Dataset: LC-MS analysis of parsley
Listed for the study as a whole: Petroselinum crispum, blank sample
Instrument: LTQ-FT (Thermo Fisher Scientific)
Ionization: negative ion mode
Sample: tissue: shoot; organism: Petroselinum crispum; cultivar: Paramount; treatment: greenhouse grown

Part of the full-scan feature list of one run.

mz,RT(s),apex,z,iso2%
605.2275,2017,1.2e4,-,-
325.1505,2020,3.0e4,-,-
703.3049,2020,2.3e4,-,-
981.3286,2020,1.1e4,-,-
521.1238,2020,1.0e4,-,-
549.1820,2023,4.0e4,1,-
873.3199,2023,3.4e4,-,-
500.1403,2023,3.2e4,-,-
769.3135,2023,2.7e4,-,-
949.3758,2023,1.5e4,-,-
507.2048,2023,1.4e4,-,-
603.2159,2023,1.3e4,-,-
479.1806,2026,1.5e5,1,-
903.3661,2026,1.1e5,1,-
791.3182,2026,7.6e4,1,-
873.8729,2026,3.3e4,-,-
843.3116,2026,3.0e4,1,-
845.3269,2026,2.3e4,-,-
801.3014,2026,2.2e4,1,-
569.2094,2026,2.1e4,-,-
874.3895,2026,2.1e4,-,-
947.3642,2026,2.0e4,-,-
725.2116,2026,1.6e4,1,-
499.2023,2026,1.5e4,-,-
709.2542,2026,1.3e4,-,-
367.1611,2029,1.1e5,1,-
413.1665,2029,1.0e5,1,-
465.1616,2029,6.4e4,1,-
419.1562,2029,3.0e4,1,-
599.1981,2029,2.6e4,1,-
377.1819,2029,1.8e4,-,-
917.3442,2029,1.8e4,-,-
547.1765,2029,1.5e4,-,-
787.3271,2029,1.3e4,-,-
664.2827,2029,1.2e4,-,-
911.2965,2029,9.7e3,-,-
784.1479,2032,6.3e4,1,8
539.1984,2032,5.6e4,1,-
491.1426,2032,2.0e4,1,-
667.2431,2032,1.8e4,-,-
493.1917,2032,1.7e4,-,-
541.2136,2032,1.3e4,1,-
377.1453,2035,9.7e4,1,-
421.1715,2035,1.9e4,-,-
483.1730,2035,1.9e4,-,-
184.0617,2035,1.4e4,-,-
497.1918,2035,1.1e4,-,-
543.2307,2035,9.7e3,-,-
517.1211,2035,9.6e3,-,-
645.2600,2039,1.1e5,1,-
489.1604,2039,2.8e4,-,-
809.3084,2039,2.3e4,-,-
727.3023,2039,2.3e4,-,-
532.2403,2039,1.3e4,-,-
595.2606,2043,7.1e4,1,-
487.1458,2043,5.3e4,1,-
616.2235,2043,3.7e4,-,-
549.2536,2043,1.9e4,-,-
501.2167,2043,1.8e4,-,-
435.1509,2043,1.6e4,-,-
919.3025,2043,1.5e4,1,-
389.1460,2043,1.3e4,-,-
489.2205,2047,6.3e4,1,-
481.2277,2047,4.1e4,-,-
535.2068,2047,3.8e4,-,-
495.2070,2047,3.6e4,1,-
649.2371,2047,3.5e4,1,-
447.1872,2047,3.3e4,1,-
647.2218,2047,2.9e4,-,-
957.3822,2047,2.1e4,-,-
551.1986,2047,1.9e4,-,-
669.2608,2047,1.6e4,-,-
457.1352,2047,1.5e4,-,-
601.2131,2047,1.2e4,-,-
959.4002,2050,1.8e4,-,-
927.3774,2050,1.7e4,-,-
487.2396,2050,1.4e4,-,-
475.1471,2050,1.2e4,-,-
881.3285,2052,3.7e4,1,-
673.2916,2052,3.2e4,-,-
619.1842,2052,3.0e4,-,-
449.2003,2052,1.9e4,1,-
627.2828,2052,1.7e4,-,-
545.1505,2052,1.4e4,-,-
321.1194,2052,1.2e4,-,-
781.2719,2052,1.1e4,-,-
855.3120,2055,7.9e4,1,-
579.1550,2055,5.0e4,1,-
467.1323,2055,5.0e4,1,28
621.2404,2055,4.8e4,1,-
494.1515,2055,4.8e4,-,-
739.2668,2055,4.2e4,1,-
853.3340,2055,3.2e4,1,-
513.2185,2055,3.0e4,1,-
529.1306,2055,2.9e4,-,-
607.1838,2055,2.0e4,-,-
879.2709,2055,1.9e4,-,-
515.2335,2055,1.8e4,-,-
753.2798,2055,1.7e4,-,-
916.2282,2055,1.7e4,-,-
191.0563,2055,1.6e4,-,-
519.1655,2055,1.2e4,-,-
806.2303,2055,1.2e4,-,-
823.3235,2055,1.1e4,-,-
531.0768,2055,1.0e4,-,-
530.0730,2055,9.8e3,-,-
369.1767,2058,9.7e4,1,-
323.1714,2058,4.2e4,1,-
447.1150,2058,2.8e4,1,-
745.2555,2058,2.4e4,1,-
793.3125,2058,2.2e4,-,-
581.2452,2058,2.2e4,-,-
955.3608,2058,1.9e4,-,-
877.2903,2058,1.5e4,-,-
1023.3594,2058,1.4e4,-,-
299.1138,2060,6.7e4,1,-
747.2356,2060,6.6e4,1,-
375.1661,2060,3.4e4,-,-
953.3457,2060,2.7e4,-,-
361.1503,2060,2.4e4,-,-
563.2334,2060,1.9e4,-,-
313.0930,2060,1.3e4,-,-
511.2039,2060,1.2e4,-,-
587.1232,2060,1.1e4,-,-
541.2481,2063,6.2e4,1,-
591.1933,2063,3.5e4,1,-
423.1878,2063,1.6e4,-,-
607.2633,2063,1.3e4,-,-
467.0512,2063,1.0e4,-,-
401.1459,2063,9.4e3,-,-
625.2686,2066,2.1e4,-,-
307.1222,2066,1.4e4,-,-
290.1435,2066,1.3e4,-,-
631.1484,2066,1.0e4,-,-
577.1767,2070,1.0e5,1,-
817.2020,2070,1.0e5,1,-
771.1979,2070,9.6e4,1,-
475.1846,2070,9.0e4,1,-
521.1867,2070,8.6e4,1,-
411.1690,2070,6.8e4,-,-
593.1520,2070,3.6e4,-,-
481.1347,2070,2.8e4,-,-
395.1558,2070,2.2e4,-,-
557.1889,2070,1.5e4,-,-
537.1842,2070,1.3e4,-,-
417.1039,2074,2.2e4,-,-
387.1304,2074,2.1e4,-,-
349.1503,2074,1.5e4,-,-
483.1741,2074,1.1e4,-,-
395.1925,2077,5.2e4,-,-
407.1561,2077,4.6e4,-,-
685.3188,2077,3.5e4,-,-
541.2138,2077,2.7e4,-,-
373.1136,2077,2.7e4,-,-
565.1765,2077,2.0e4,-,-
611.2908,2077,1.7e4,-,-
605.1729,2077,1.6e4,-,-
349.1863,2077,1.3e4,-,-
481.2280,2081,1.5e5,1,-
425.1665,2081,1.4e5,1,-
379.1611,2081,1.3e5,1,-
829.3341,2081,1.2e5,1,-
323.1350,2081,5.4e4,-,-
799.3646,2081,3.0e4,-,-
583.2587,2081,2.9e4,-,-
811.3282,2081,1.8e4,-,-
587.1987,2081,1.5e4,-,-
461.1313,2081,1.1e4,-,-
657.2074,2084,1.3e5,1,8
765.2428,2084,7.8e4,1,23
207.0335,2084,6.9e4,-,-
383.1019,2084,6.9e4,1,-
507.2070,2084,5.2e4,1,-
343.1035,2084,4.8e4,-,-
487.1457,2084,4.5e4,1,-
363.1662,2084,3.3e4,1,-
937.3100,2084,3.3e4,-,-
689.2685,2084,3.1e4,-,-
497.1890,2084,1.6e4,-,-
631.2454,2084,1.3e4,-,-
834.2797,2084,1.2e4,-,-
837.2636,2088,6.3e4,1,-
977.4077,2088,6.3e4,-,-
665.1756,2088,4.7e4,-,-
451.1798,2088,3.9e4,-,-
359.1348,2088,2.8e4,-,-
819.2005,2088,2.7e4,-,-
845.2379,2088,1.8e4,-,-
785.3074,2088,1.5e4,-,-
387.0939,2088,1.4e4,-,-
459.1497,2088,1.4e4,-,-
465.1597,2088,1.3e4,-,-
503.1412,2091,1.4e5,1,-
335.1351,2091,1.8e4,-,-
489.1634,2091,1.7e4,-,-
485.1876,2091,1.3e4,-,-
517.1506,2091,1.1e4,-,-
471.2098,2091,1.1e4,-,-
973.3772,2095,3.7e4,1,-
495.2074,2095,3.4e4,-,-
